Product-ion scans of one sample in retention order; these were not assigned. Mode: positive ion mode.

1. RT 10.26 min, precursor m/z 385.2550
less abundant (5-30%):
80.9462, 120.9822, 133.0893, 167.0000, 180.1021, 190.9714, 243.0335, 314.9870, 324.3206, 338.3305, 339.1880, 341.1966, 367.2562, 383.2112, 383.4613
abundant (>30%):
216.9206, 383.2760, 385.2510

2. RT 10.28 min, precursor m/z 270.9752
less abundant (5-30%):
148.0865, 154.9845, 201.0171, 267.7083, 269.3009, 270.9789
abundant (>30%):
135.0011, 140.9567, 199.1283, 269.2728

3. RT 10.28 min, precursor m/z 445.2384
low abundance (<5%):
206.8889, 226.9420, 249.0727, 273.1613, 315.0912, 374.9648, 375.1602, 443.1252
less abundant (5-30%):
80.9439, 87.9763, 90.9789, 190.9020, 210.9873, 302.9779, 306.8513, 359.0315, 399.2059, 439.6584, 443.3469
abundant (>30%):
443.2917, 445.2396

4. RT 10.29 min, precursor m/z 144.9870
low abundance (<5%):
103.9549, 122.9713, 132.9566
less abundant (5-30%):
131.9623
abundant (>30%):
121.9647

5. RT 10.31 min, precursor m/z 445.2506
less abundant (5-30%):
90.9731, 107.9677, 134.9999, 138.9072, 140.9709, 148.8942, 160.0281, 169.0293, 172.9751, 179.9563, 206.8885, 218.9157, 224.0567, 240.9700, 277.8986, 279.9448, 295.1981, 300.8987, 317.1352, 376.9760, 388.1985, 399.2363, 399.2675, 426.9693, 442.9399, 443.2193, 443.2404
abundant (>30%):
443.2966, 443.3275

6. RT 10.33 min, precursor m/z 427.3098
less abundant (5-30%):
189.0468, 226.9487, 256.8197, 336.3299, 358.8108, 405.0018, 424.4870, 425.2171, 425.4867
abundant (>30%):
90.9748, 186.1205, 190.8975, 291.0851

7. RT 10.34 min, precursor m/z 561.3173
low abundance (<5%):
90.9766, 115.0739, 134.9938, 140.9804, 158.9583, 180.9648, 226.9454, 251.2176, 262.0969, 276.9342, 304.9749, 307.1162, 327.3391, 336.8143, 336.9678, 392.9152, 410.7373, 421.0340, 422.9927, 428.2742, 451.3229, 469.2031, 482.2554, 497.0169, 499.2780, 518.4268, 557.9934, 558.3455, 558.9159, 559.8147
less abundant (5-30%):
177.1040, 310.3128, 515.3153
abundant (>30%):
559.3842, 559.5170, 561.3235

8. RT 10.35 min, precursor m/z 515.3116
less abundant (5-30%):
284.2634, 314.9919, 320.9836, 339.2360, 341.0285, 351.0005, 378.8119, 380.9809, 381.2962, 473.0098, 513.1214, 513.4823
abundant (>30%):
87.0356, 91.9830, 107.9573, 198.0077, 221.1119, 243.0594, 252.8158, 256.2721, 279.9709, 344.9157, 348.3713, 361.1029, 397.2501, 441.4519, 446.2413, 469.2220, 470.3126, 470.9253, 512.4033, 512.4811, 513.2092, 513.3373

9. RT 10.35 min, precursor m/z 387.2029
low abundance (<5%):
80.9452, 82.9437, 87.9745, 90.9749, 117.0886, 149.1313, 165.0551, 198.1318, 243.1245, 329.1628, 345.2177
less abundant (5-30%):
133.0822, 135.0002, 151.9810, 296.1331, 341.2020, 385.2031, 385.2579
abundant (>30%):
387.2003

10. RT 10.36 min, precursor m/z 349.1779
abundant (>30%):
80.9456, 151.0836, 160.0084, 203.0595, 211.0330, 219.1020, 222.9788, 227.1507, 291.1056, 306.9474, 347.1685

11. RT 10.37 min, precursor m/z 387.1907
less abundant (5-30%):
133.0837, 184.9783, 189.0486, 201.9789, 250.0797, 260.0152, 261.1052, 283.1573, 299.1522, 317.0073, 318.9972, 330.9690, 339.3476, 372.2208, 385.1910, 385.3392
abundant (>30%):
324.3299, 341.1945, 385.2601

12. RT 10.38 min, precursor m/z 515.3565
low abundance (<5%):
81.0281, 90.9765, 106.9655, 107.9655, 133.0296, 177.1113, 184.8905, 195.0592, 215.0882, 229.0780, 289.1019, 315.0006, 337.0219, 347.9890, 348.9880, 351.1632, 353.2238, 377.0045, 396.9388, 399.2102, 442.4878, 449.0257, 469.2993, 472.9892, 474.9922, 477.1802, 484.4274, 502.0976, 512.2538, 512.4005, 513.2790
less abundant (5-30%):
512.5001
abundant (>30%):
515.3549

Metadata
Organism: Homo sapiens
Instrument: maXis impact HD
Extract: 90% ethanol-water
Material: stool (fecal swab)
Method: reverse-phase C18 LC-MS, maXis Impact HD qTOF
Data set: American Gut Phase 1 - Metabolomics
Tags: human, stool, fecal, metabolome
